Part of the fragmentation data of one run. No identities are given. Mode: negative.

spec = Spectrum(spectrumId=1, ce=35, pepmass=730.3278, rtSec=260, peaks={
    684.436: 999,
    552.338: 710,
    462.289: 703,
    594.385: 538,
    158.975: 493,
    100.934: 283,
    315.861: 233,
    389.931: 220,
    598.722: 219,
    393.452: 211,
    105.950: 206,
    200.810: 195,
    162.074: 177
})

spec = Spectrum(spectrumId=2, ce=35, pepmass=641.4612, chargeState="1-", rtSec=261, peaks={
    596.370: 999,
    506.322: 669,
    464.274: 353,
    354.397: 333,
    266.187: 310,
    631.426: 308,
    432.412: 308,
    80.967: 307,
    275.933: 293
})

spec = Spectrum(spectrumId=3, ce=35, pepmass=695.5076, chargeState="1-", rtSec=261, peaks={
    173.406: 999,
    147.312: 521,
    147.303: 270,
    147.293: 241,
    147.321: 231,
    147.340: 180,
    188.405: 144,
    147.286: 140,
    147.331: 135,
    392.605: 128,
    187.402: 127,
    81.357: 127,
    258.660: 124,
    123.458: 120
})

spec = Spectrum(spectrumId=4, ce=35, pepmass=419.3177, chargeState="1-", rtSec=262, peaks={
    89.024: 999,
    357.283: 399,
    148.956: 350,
    375.273: 222,
    79.985: 187,
    375.855: 182
})

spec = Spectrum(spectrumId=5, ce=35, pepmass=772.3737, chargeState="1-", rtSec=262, peaks={
    100.933: 999,
    595.382: 925,
    459.279: 553,
    714.353: 551,
    583.831: 545,
    115.920: 534,
    352.842: 512,
    226.048: 457,
    177.032: 410,
    134.157: 410,
    95.072: 283
})

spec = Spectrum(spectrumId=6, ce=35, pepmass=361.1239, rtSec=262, peaks={
    61.988: 999,
    180.167: 103,
    288.749: 87,
    182.167: 86,
    131.936: 86,
    98.902: 74
})

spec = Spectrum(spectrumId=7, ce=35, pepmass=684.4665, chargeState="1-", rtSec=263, peaks={
    112.985: 999,
    638.416: 813,
    506.320: 806,
    535.497: 508,
    412.837: 483,
    682.870: 429,
    105.926: 429,
    505.320: 408,
    492.957: 378,
    422.339: 370,
    203.044: 365
})

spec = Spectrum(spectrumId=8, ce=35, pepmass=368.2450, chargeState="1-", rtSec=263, peaks={
    324.092: 999,
    224.076: 734,
    296.096: 486,
    268.066: 271,
    199.044: 223,
    105.939: 155,
    99.092: 150,
    212.268: 126,
    133.034: 125,
    156.998: 123,
    72.891: 123,
    312.837: 122,
    180.114: 122,
    241.825: 113
})

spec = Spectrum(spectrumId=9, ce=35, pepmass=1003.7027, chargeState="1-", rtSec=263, peaks={
    477.488: 999,
    757.656: 999,
    325.029: 937,
    105.894: 683
})

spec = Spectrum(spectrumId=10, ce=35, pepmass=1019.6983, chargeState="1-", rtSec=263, peaks={
    862.737: 999,
    197.934: 975,
    552.675: 971,
    229.830: 836,
    715.535: 833,
    686.958: 828,
    151.852: 799,
    124.985: 739,
    159.189: 715,
    182.212: 701
})

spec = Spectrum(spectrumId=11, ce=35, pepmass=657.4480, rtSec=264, peaks={
    316.887: 999,
    153.982: 617,
    509.995: 566,
    321.677: 561,
    129.057: 555,
    230.804: 553,
    89.119: 517,
    104.917: 509
})

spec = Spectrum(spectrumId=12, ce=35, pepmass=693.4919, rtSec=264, peaks={
    647.337: 999,
    161.008: 904,
    194.134: 875,
    340.149: 843,
    107.090: 772,
    618.824: 770,
    159.966: 769,
    83.102: 698
})

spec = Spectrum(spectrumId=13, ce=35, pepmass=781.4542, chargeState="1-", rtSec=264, peaks={
    158.975: 999,
    100.933: 842,
    115.920: 648,
    556.398: 454,
    176.891: 408,
    133.074: 315,
    126.062: 312,
    135.005: 296,
    103.076: 289,
    108.949: 243
})

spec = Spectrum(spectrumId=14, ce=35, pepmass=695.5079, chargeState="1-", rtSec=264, peaks={
    173.409: 999,
    173.400: 304,
    120.164: 110,
    479.681: 106,
    82.327: 101
})

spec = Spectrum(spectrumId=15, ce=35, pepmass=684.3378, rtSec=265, peaks={
    506.321: 999,
    112.985: 976,
    638.418: 657,
    486.241: 447,
    482.356: 435,
    109.148: 425,
    511.760: 401,
    115.103: 395,
    318.275: 350,
    91.024: 349,
    151.960: 334
})

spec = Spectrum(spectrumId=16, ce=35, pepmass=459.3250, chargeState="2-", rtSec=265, peaks={
    459.324: 999,
    173.408: 394,
    254.915: 180,
    186.928: 128,
    322.902: 62,
    413.236: 45,
    380.574: 37,
    340.413: 36,
    758.728: 33,
    186.937: 32,
    548.792: 32,
    322.842: 32,
    281.128: 28,
    158.974: 27
})

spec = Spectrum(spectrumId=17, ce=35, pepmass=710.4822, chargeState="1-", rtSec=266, peaks={
    625.200: 999,
    494.265: 905,
    312.694: 881,
    188.957: 858,
    289.783: 847,
    417.827: 818,
    100.996: 792,
    250.226: 787,
    259.833: 786,
    212.978: 780,
    83.076: 747
})

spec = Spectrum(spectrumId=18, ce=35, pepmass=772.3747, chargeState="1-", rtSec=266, peaks={
    726.482: 999,
    158.975: 843,
    100.933: 803,
    594.377: 725,
    462.284: 723,
    185.792: 415,
    115.920: 404,
    661.864: 400,
    285.012: 382,
    279.080: 368,
    251.056: 360,
    149.174: 290,
    112.890: 224,
    97.088: 182
})

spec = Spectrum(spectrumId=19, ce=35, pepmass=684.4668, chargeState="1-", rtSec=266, peaks={
    506.320: 999,
    112.985: 824,
    638.421: 523,
    203.864: 420,
    266.978: 406,
    219.817: 394,
    126.158: 393,
    557.858: 369,
    139.962: 358,
    262.203: 345,
    214.870: 334
})

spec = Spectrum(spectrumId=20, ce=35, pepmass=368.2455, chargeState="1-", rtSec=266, peaks={
    324.092: 999,
    296.097: 468,
    224.076: 468,
    199.044: 209,
    268.065: 194,
    156.998: 153,
    191.987: 129
})

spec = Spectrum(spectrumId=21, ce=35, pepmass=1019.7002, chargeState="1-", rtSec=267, peaks={
    708.165: 999,
    439.919: 968,
    539.393: 863,
    197.202: 794,
    178.038: 745,
    170.858: 745,
    125.088: 708,
    179.067: 701,
    166.117: 680,
    118.146: 658,
    120.927: 519
})

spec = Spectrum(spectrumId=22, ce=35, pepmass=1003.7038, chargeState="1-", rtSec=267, peaks={
    995.881: 999,
    198.809: 985,
    501.857: 966,
    335.948: 867,
    119.943: 852,
    335.924: 822
})

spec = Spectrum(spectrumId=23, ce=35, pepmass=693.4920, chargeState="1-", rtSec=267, peaks={
    647.529: 999,
    105.905: 715,
    629.523: 642,
    667.804: 602,
    647.342: 585,
    166.192: 561,
    236.021: 543
})

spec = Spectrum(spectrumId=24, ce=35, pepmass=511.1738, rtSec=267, peaks={
    333.072: 999,
    465.169: 705,
    315.061: 305,
    102.956: 232,
    306.917: 222,
    73.018: 187,
    165.114: 186,
    112.985: 179,
    313.054: 174,
    158.102: 164,
    274.174: 157,
    455.982: 153,
    75.977: 136
})

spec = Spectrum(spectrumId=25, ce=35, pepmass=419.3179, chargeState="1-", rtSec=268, peaks={
    89.024: 999,
    148.956: 534,
    357.281: 446,
    375.274: 419,
    244.198: 325,
    367.691: 325,
    216.943: 310,
    84.043: 259,
    124.997: 249
})

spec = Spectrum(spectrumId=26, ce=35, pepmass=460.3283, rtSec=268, peaks={
    460.329: 999,
    279.870: 170,
    159.169: 147,
    90.966: 134,
    224.143: 128
})

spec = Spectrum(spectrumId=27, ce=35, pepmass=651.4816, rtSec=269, peaks={
    174.955: 999,
    242.942: 791,
    630.794: 686,
    183.972: 539,
    294.961: 537,
    315.224: 524,
    206.923: 508,
    342.417: 485
})

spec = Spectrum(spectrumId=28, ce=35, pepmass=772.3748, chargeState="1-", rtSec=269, peaks={
    594.381: 999,
    100.933: 982,
    462.284: 938,
    726.478: 879,
    158.975: 646,
    250.885: 456,
    115.920: 404,
    635.440: 392,
    209.059: 374,
    267.005: 351,
    143.160: 327,
    138.082: 313,
    134.819: 310,
    134.826: 289
})

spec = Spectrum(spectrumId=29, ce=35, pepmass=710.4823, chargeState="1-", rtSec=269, peaks={
    105.910: 999,
    387.891: 979,
    524.895: 952,
    272.224: 936,
    609.144: 926,
    147.118: 850,
    184.894: 816
})

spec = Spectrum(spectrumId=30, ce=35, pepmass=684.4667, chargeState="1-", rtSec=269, peaks={
    506.321: 999,
    112.985: 798,
    638.417: 600,
    659.237: 250,
    433.023: 241,
    199.075: 222,
    266.113: 197
})

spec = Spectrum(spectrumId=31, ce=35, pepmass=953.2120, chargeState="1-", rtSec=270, peaks={
    165.040: 999,
    261.002: 945,
    459.434: 935,
    253.804: 930,
    951.555: 927,
    223.028: 883,
    292.751: 863,
    256.804: 846,
    261.135: 839,
    192.922: 815,
    122.043: 772,
    124.890: 611,
    95.872: 600,
    101.084: 480
})

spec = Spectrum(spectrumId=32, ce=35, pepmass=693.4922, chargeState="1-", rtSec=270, peaks={
    279.231: 999,
    647.533: 480,
    647.335: 413,
    293.210: 396,
    359.234: 333,
    214.814: 332,
    632.235: 329,
    588.563: 308,
    291.976: 301,
    498.464: 298,
    143.841: 295,
    112.861: 292,
    456.893: 285,
    183.783: 265
})

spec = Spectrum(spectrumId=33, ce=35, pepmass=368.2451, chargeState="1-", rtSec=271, peaks={
    324.092: 999,
    296.097: 506,
    224.076: 407,
    199.045: 182,
    268.065: 160,
    299.256: 122,
    203.895: 113,
    71.062: 98,
    151.952: 92
})

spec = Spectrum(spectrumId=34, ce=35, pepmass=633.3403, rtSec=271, peaks={
    109.925: 999,
    84.981: 992,
    509.537: 948,
    235.177: 930,
    106.942: 906
})

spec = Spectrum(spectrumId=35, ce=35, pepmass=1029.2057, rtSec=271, peaks={
    223.027: 999,
    165.040: 976,
    493.114: 907,
    494.597: 906,
    258.836: 864,
    285.124: 858,
    502.266: 856,
    168.906: 815,
    211.843: 777,
    135.044: 708,
    149.837: 648,
    141.956: 609
})

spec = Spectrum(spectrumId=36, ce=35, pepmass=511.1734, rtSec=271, peaks={
    333.071: 999,
    465.169: 893,
    315.061: 507,
    102.956: 451,
    238.930: 301,
    140.033: 206,
    387.039: 202,
    459.160: 200,
    269.128: 192,
    456.160: 178,
    271.021: 178,
    275.994: 175,
    328.248: 175,
    457.125: 166
})

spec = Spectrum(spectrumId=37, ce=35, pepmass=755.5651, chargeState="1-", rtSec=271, peaks={
    451.293: 999,
    263.181: 919,
    369.767: 836,
    155.959: 734,
    115.920: 633,
    103.069: 620,
    113.015: 616,
    125.966: 574,
    139.866: 561
})

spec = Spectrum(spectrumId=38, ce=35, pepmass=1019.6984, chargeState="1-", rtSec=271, peaks={
    347.071: 999,
    531.206: 909,
    458.338: 858,
    326.023: 840,
    363.228: 817,
    160.842: 712,
    143.073: 657
})

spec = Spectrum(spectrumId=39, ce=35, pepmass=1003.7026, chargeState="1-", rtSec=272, peaks={
    441.500: 999,
    358.310: 938,
    832.167: 933,
    193.966: 929,
    442.512: 879,
    483.061: 859,
    344.916: 816,
    243.038: 779,
    185.911: 740,
    135.910: 659,
    134.102: 589,
    115.998: 550,
    120.079: 544
})

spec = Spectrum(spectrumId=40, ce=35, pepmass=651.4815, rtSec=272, peaks={
    174.955: 999,
    242.942: 438,
    310.870: 408,
    118.941: 318,
    647.061: 289,
    395.982: 289
})

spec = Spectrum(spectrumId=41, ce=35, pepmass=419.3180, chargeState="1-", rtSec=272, peaks={
    89.024: 999,
    357.282: 430,
    148.956: 346,
    214.761: 192,
    244.043: 174,
    243.182: 161,
    141.985: 160,
    138.921: 145
})

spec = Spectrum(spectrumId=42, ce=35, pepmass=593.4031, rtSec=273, peaks={
    492.015: 999,
    221.960: 949,
    200.127: 928,
    479.287: 915,
    508.988: 861,
    430.660: 860,
    126.936: 797,
    325.147: 791
})

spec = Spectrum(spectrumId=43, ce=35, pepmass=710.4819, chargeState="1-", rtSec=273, peaks={
    356.143: 999,
    105.911: 962,
    246.296: 932,
    158.853: 931
})

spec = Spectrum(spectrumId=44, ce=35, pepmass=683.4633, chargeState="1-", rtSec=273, peaks={
    505.319: 999,
    637.414: 503,
    659.490: 108,
    265.723: 101,
    215.143: 99,
    131.119: 96,
    112.985: 95,
    105.877: 87
})

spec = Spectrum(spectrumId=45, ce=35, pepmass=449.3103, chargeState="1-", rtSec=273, peaks={
    178.897: 999,
    434.731: 896,
    184.238: 790,
    286.158: 755,
    364.167: 753,
    375.867: 753,
    80.073: 746,
    76.881: 741,
    132.177: 740,
    295.212: 739,
    165.998: 733,
    271.726: 710
})

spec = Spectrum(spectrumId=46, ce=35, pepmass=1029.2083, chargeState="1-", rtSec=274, peaks={
    379.773: 999,
    218.107: 820,
    429.024: 810,
    513.555: 753,
    143.159: 578
})

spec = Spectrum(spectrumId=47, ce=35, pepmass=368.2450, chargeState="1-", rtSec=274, peaks={
    324.092: 999,
    224.076: 621,
    296.097: 521,
    199.045: 279,
    268.066: 249,
    183.050: 176,
    156.998: 134,
    114.951: 110,
    266.014: 108,
    181.034: 104,
    359.390: 70
})

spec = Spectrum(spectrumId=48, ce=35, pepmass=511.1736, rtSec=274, peaks={
    333.072: 999,
    465.169: 835,
    102.956: 401,
    315.061: 255,
    238.931: 186,
    238.870: 140,
    260.882: 140,
    228.014: 135,
    356.043: 110,
    482.424: 109,
    229.975: 102,
    89.048: 101,
    112.985: 99
})

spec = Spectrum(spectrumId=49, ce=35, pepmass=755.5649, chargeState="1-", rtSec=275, peaks={
    289.116: 999,
    307.671: 879,
    516.507: 878,
    277.090: 845,
    611.410: 765,
    503.308: 759,
    242.146: 752,
    180.013: 722,
    167.172: 705,
    176.984: 683,
    154.164: 669,
    201.175: 667,
    174.119: 654,
    161.907: 560
})

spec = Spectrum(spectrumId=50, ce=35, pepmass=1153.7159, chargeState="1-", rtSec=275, peaks={
    1153.714: 999,
    578.286: 438,
    290.088: 436,
    456.061: 400,
    689.342: 375,
    272.863: 372,
    329.964: 351,
    367.393: 336,
    155.936: 319,
    281.141: 290,
    251.730: 286,
    272.993: 280,
    228.161: 276,
    170.812: 256
})

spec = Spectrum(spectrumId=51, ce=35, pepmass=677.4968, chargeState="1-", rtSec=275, peaks={
    358.745: 999,
    371.266: 937,
    318.291: 802,
    553.829: 793,
    112.076: 791,
    520.480: 749
})

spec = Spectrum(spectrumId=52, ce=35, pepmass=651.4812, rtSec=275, peaks={
    174.955: 999,
    310.869: 659,
    111.036: 556,
    447.847: 527,
    239.205: 515,
    215.815: 505,
    80.077: 467
})

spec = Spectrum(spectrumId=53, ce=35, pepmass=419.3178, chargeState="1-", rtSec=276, peaks={
    89.024: 999,
    148.956: 456,
    357.282: 392,
    244.832: 254,
    209.887: 243,
    127.017: 230,
    153.812: 224,
    151.187: 214,
    136.822: 213,
    86.056: 213,
    146.036: 212,
    95.124: 203
})

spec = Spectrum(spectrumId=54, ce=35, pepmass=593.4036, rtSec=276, peaks={
    520.852: 999,
    590.403: 908,
    105.956: 849,
    328.301: 806,
    455.679: 757,
    321.115: 747,
    80.956: 742,
    142.918: 738,
    254.281: 704
})

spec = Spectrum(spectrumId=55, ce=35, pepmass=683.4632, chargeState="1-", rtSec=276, peaks={
    505.319: 999,
    637.416: 433,
    105.926: 161,
    246.281: 130,
    331.922: 126,
    335.264: 118,
    500.273: 115,
    111.135: 114,
    357.368: 112,
    130.962: 112
})

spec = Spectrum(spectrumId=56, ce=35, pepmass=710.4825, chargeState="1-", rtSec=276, peaks={
    184.103: 999,
    333.001: 867,
    557.768: 755,
    256.004: 730,
    337.076: 683,
    672.300: 663,
    539.923: 642,
    617.088: 641,
    131.173: 632,
    211.782: 604,
    105.974: 601
})

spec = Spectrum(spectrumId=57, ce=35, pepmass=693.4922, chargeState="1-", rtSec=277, peaks={
    279.231: 999,
    293.210: 480,
    647.530: 315,
    658.862: 249,
    221.790: 216,
    209.916: 212,
    146.930: 191,
    109.977: 188,
    154.806: 183
})

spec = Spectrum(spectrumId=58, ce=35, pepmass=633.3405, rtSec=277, peaks={
    212.123: 999,
    411.217: 920,
    105.939: 859,
    459.377: 833,
    229.832: 808,
    356.167: 787,
    92.863: 769
})

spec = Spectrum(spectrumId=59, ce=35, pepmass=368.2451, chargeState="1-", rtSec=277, peaks={
    324.092: 999,
    224.076: 611,
    296.097: 522,
    268.065: 213,
    199.044: 210,
    156.998: 153,
    181.034: 133,
    183.050: 128,
    237.778: 92,
    65.947: 81
})

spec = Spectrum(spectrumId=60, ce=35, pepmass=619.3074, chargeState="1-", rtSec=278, peaks={
    158.975: 999,
    100.933: 862,
    115.920: 519,
    573.347: 275,
    431.337: 237,
    421.746: 219,
    488.223: 217,
    185.889: 194,
    131.097: 167
})

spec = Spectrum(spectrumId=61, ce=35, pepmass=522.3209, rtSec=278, peaks={
    343.822: 999,
    215.840: 874,
    254.125: 821,
    121.136: 799,
    77.905: 788,
    450.902: 762
})

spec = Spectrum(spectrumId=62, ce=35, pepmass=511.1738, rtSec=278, peaks={
    465.169: 999,
    333.072: 910,
    102.956: 617,
    260.881: 295,
    315.060: 287,
    238.930: 254,
    330.974: 223,
    111.941: 221,
    93.870: 200,
    286.921: 186,
    278.937: 185,
    243.885: 168
})

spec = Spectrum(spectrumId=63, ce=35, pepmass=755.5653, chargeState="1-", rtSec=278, peaks={
    685.578: 999,
    489.668: 975,
    231.059: 909,
    475.757: 826,
    391.889: 767,
    158.975: 757,
    115.027: 569
})

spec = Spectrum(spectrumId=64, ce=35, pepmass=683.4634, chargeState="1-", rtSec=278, peaks={
    112.985: 999,
    585.685: 686,
    455.719: 683,
    545.297: 682,
    80.985: 665,
    259.774: 630,
    105.985: 545
})

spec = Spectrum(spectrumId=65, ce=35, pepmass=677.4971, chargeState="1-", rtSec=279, peaks={
    216.792: 999,
    631.320: 925,
    194.933: 913,
    152.882: 868,
    188.998: 795
})

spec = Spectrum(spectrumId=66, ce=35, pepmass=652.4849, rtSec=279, peaks={
    280.813: 999,
    295.837: 928,
    629.983: 808,
    261.010: 750
})

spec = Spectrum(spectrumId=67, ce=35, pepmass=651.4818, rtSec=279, peaks={
    242.942: 999,
    441.205: 591,
    598.912: 585,
    288.859: 568,
    379.008: 564,
    185.781: 560,
    533.707: 526,
    322.789: 488
})

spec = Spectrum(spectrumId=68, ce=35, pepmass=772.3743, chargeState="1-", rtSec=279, peaks={
    594.381: 999,
    462.285: 815,
    158.975: 748,
    100.933: 619,
    726.479: 507,
    115.920: 463,
    348.956: 316,
    461.185: 303,
    494.284: 297,
    188.920: 282,
    285.193: 265,
    151.006: 250,
    137.041: 237,
    132.027: 218
})

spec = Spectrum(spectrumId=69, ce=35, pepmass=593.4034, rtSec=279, peaks={
    188.201: 999,
    462.523: 951,
    206.873: 833,
    134.151: 807
})

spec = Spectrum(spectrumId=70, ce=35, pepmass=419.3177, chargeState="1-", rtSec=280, peaks={
    89.024: 999,
    148.956: 404,
    357.284: 326,
    113.915: 247
})

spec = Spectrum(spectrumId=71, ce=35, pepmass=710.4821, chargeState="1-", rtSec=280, peaks={
    516.777: 999,
    136.988: 957,
    555.603: 951,
    399.100: 931,
    191.133: 876,
    281.871: 869,
    83.019: 807,
    86.893: 759
})

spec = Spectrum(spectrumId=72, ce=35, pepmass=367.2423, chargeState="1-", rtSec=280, peaks={
    324.092: 999,
    224.076: 596,
    296.097: 468,
    199.045: 352,
    183.050: 263,
    360.982: 118,
    257.095: 112,
    240.033: 111,
    210.145: 110,
    146.815: 109,
    198.954: 105
})

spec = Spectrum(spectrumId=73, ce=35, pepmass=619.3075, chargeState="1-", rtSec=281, peaks={
    158.975: 999,
    100.933: 732,
    115.920: 583,
    569.850: 151,
    309.829: 142,
    126.943: 135,
    81.071: 131
})

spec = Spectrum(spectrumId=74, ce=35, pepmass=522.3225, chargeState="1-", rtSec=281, peaks={
    91.913: 999,
    368.007: 939,
    340.247: 874,
    396.389: 848,
    375.050: 805
})

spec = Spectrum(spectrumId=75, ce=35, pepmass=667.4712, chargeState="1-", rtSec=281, peaks={
    568.051: 999,
    453.915: 881,
    375.275: 866,
    307.974: 865,
    267.259: 860,
    230.287: 815,
    247.725: 757
})

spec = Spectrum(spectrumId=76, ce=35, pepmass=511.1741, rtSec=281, peaks={
    333.072: 999,
    465.169: 711,
    102.956: 307,
    238.930: 229,
    374.844: 186,
    112.985: 183,
    225.999: 177,
    306.917: 165,
    209.954: 152,
    339.977: 149,
    175.072: 148,
    228.014: 141
})

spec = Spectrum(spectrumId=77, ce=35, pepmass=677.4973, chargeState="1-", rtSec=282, peaks={
    297.747: 999,
    593.997: 935,
    600.306: 909,
    570.476: 882,
    105.983: 819,
    136.096: 755,
    457.760: 747,
    308.344: 738,
    145.886: 737,
    158.064: 731
})

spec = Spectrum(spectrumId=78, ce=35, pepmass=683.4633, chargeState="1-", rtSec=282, peaks={
    505.319: 999,
    637.415: 626,
    100.933: 182,
    590.681: 157,
    266.121: 149,
    276.101: 145,
    158.974: 144,
    388.932: 141,
    365.842: 140,
    587.705: 139,
    303.739: 133,
    182.924: 129,
    672.582: 125,
    477.333: 122
})

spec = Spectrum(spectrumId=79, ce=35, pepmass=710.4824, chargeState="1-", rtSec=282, peaks={
    304.914: 999,
    583.240: 854,
    173.984: 843,
    673.417: 812,
    113.838: 726
})

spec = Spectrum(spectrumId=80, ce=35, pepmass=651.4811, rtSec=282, peaks={
    174.956: 999,
    242.942: 755,
    100.933: 719,
    272.092: 696,
    147.171: 664,
    194.025: 611,
    241.250: 599
})

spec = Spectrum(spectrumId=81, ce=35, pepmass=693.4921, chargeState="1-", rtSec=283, peaks={
    279.231: 999,
    647.528: 285,
    306.118: 275,
    562.931: 246,
    287.858: 241,
    429.650: 233
})

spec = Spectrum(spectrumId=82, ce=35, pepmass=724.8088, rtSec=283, peaks={
    248.901: 999,
    384.874: 879,
    94.893: 787,
    603.842: 755,
    577.252: 739,
    218.167: 726,
    519.505: 722,
    391.074: 702,
    324.332: 687,
    249.982: 664
})

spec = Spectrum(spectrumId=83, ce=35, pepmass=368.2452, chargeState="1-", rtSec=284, peaks={
    324.091: 999,
    224.076: 458,
    296.097: 367,
    199.045: 253,
    268.066: 251,
    156.998: 178,
    114.951: 128,
    62.015: 124,
    241.019: 120,
    78.980: 117,
    112.967: 116
})

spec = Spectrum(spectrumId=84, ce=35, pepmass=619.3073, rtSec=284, peaks={
    100.933: 999,
    158.975: 955,
    573.343: 713,
    115.920: 536
})

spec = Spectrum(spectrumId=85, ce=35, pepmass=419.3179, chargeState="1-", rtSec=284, peaks={
    89.024: 999,
    148.957: 472,
    357.281: 291,
    284.930: 250,
    166.996: 234,
    162.128: 206,
    142.127: 195,
    152.996: 195
})

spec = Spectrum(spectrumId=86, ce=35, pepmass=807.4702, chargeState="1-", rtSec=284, peaks={
    761.419: 999,
    158.975: 952,
    435.127: 692,
    441.825: 656,
    537.789: 642,
    395.139: 634,
    391.731: 603,
    704.876: 563,
    624.600: 552,
    503.831: 532,
    197.991: 498,
    210.819: 474,
    116.109: 410,
    120.832: 380
})

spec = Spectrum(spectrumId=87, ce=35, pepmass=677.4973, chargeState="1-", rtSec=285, peaks={
    412.471: 999,
    655.768: 756,
    217.876: 745,
    219.785: 728
})

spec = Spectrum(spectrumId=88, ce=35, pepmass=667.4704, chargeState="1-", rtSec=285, peaks={
    105.854: 999,
    112.985: 593,
    234.859: 592,
    281.777: 564,
    474.269: 547,
    635.483: 541,
    84.105: 528
})

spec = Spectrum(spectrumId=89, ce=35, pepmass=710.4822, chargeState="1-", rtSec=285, peaks={
    291.362: 999,
    105.875: 959,
    278.284: 829,
    297.216: 828,
    627.012: 819,
    101.871: 802,
    104.035: 781,
    163.214: 779,
    323.803: 731,
    175.899: 714,
    109.873: 659
})

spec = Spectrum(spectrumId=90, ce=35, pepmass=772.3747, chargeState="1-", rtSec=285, peaks={
    594.381: 999,
    462.285: 951,
    726.479: 699,
    100.933: 662,
    158.975: 523,
    115.920: 400,
    636.329: 282,
    412.377: 277,
    133.845: 264,
    335.360: 260,
    257.142: 257,
    334.175: 246,
    166.900: 240,
    134.954: 221
})

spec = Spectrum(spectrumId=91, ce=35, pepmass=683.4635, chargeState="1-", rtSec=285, peaks={
    505.319: 999,
    637.415: 573,
    100.933: 145,
    620.985: 132,
    105.873: 128,
    233.123: 124
})

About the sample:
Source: Homo sapiens
Instrument: Obitrap ID-X Tribrid
Time: 2-10 days (fresh, pre-placement)
Decomposition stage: Fresh
Clinical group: deceased body donor
Material: tibial bone
Method: HILIC, negative ESI, metabolomics
Dataset: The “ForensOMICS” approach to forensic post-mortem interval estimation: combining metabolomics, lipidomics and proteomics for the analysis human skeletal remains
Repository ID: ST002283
